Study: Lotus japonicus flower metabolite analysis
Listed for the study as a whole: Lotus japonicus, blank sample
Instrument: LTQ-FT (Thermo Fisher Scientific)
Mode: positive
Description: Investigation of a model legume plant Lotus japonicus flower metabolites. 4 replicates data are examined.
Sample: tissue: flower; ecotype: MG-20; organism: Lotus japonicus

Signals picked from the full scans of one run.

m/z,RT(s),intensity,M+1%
1387.010,395,1.1e4,-
864.322,395,8.4e3,-
203.150,395,6.5e3,-
505.177,396,8.9e3,-
543.135,396,1.2e4,-
684.258,396,1.0e4,-
487.167,397,8.2e3,-
370.172,398,7.1e3,-
523.189,398,6.2e3,-
1485.058,400,8.8e3,-
296.134,400,1.5e4,-
730.301,401,7.8e3,-
1484.548,402,1.3e4,-
801.276,403,3.3e3,-
382.083,406,6.2e3,-
846.312,407,1.6e4,-
1188.432,407,7.3e3,-
1049.343,408,7.0e3,-
724.203,408,5.8e3,-
708.259,408,4.5e3,-
381.072,408,3.3e3,-
547.236,409,1.0e4,-
267.236,409,6.8e3,-
952.339,411,1.4e4,-
611.224,411,1.0e4,-
362.154,411,4.3e3,-
593.194,411,1.4e4,-
272.113,411,5.6e3,-
631.151,412,1.1e4,-
272.134,412,1.3e4,-
250.209,413,1.4e4,-
864.323,413,5.9e3,-
615.176,413,4.6e3,-
252.217,415,1.0e4,-
571.236,416,5.8e3,-
1027.387,417,6.7e3,50
588.263,417,5.1e3,-
287.162,417,3.2e3,-
1044.424,418,5.1e3,-
335.064,420,1.5e4,-
